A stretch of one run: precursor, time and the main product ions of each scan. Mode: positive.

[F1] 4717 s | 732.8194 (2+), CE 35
> {590.5583, 1.00}

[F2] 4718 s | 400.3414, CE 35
> {239.0020, 0.32}
> {240.1392, 0.12}
> {341.2453, 1.00}
> {342.2375, 0.73}

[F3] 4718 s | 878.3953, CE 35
> {335.0059, 0.44}
> {558.8892, 0.90}
> {594.5429, 1.00}
> {595.3434, 0.75}
> {722.4322, 0.52}
> {723.5312, 0.58}
> {754.2579, 0.50}
> {782.5908, 0.41}
> {847.5267, 0.46}
> {862.2251, 0.94}

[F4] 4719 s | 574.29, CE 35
> {201.1422, 0.21}
> {201.7909, 0.23}
> {203.1524, 0.12}
> {286.1777, 0.87}
> {287.2833, 1.00}
> {288.3589, 0.60}
> {289.3447, 0.48}
> {456.5435, 0.12}
> {514.3858, 0.12}
> {556.2877, 0.27}

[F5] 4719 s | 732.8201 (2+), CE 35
> {590.5956, 1.00}
> {591.4037, 0.04}

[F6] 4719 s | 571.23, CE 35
> {201.0472, 0.09}
> {286.1459, 1.00}

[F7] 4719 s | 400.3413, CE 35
> {239.0891, 0.35}
> {240.1965, 0.16}
> {341.2536, 1.00}
> {342.2757, 0.96}

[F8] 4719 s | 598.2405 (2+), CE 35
> {455.6827, 1.00}
> {456.3463, 0.05}

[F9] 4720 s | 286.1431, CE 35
> {201.0112, 1.00}

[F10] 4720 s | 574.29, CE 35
> {201.1986, 0.14}
> {202.0316, 0.18}
> {286.2159, 0.67}
> {287.2238, 0.61}
> {288.2556, 1.00}
> {289.1998, 0.40}
> {297.1628, 0.07}
> {346.0252, 0.05}
> {348.0903, 0.06}
> {459.3964, 0.10}

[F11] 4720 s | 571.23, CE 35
> {200.9942, 0.08}
> {286.1780, 1.00}

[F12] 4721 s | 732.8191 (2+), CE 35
> {590.5810, 1.00}

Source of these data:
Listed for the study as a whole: food metagenome, blank sample
Mass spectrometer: LTQ-FT (Thermo Fisher Scientific)
Sample: food: Pork sausage Vienna; organism: food metagenome
Title: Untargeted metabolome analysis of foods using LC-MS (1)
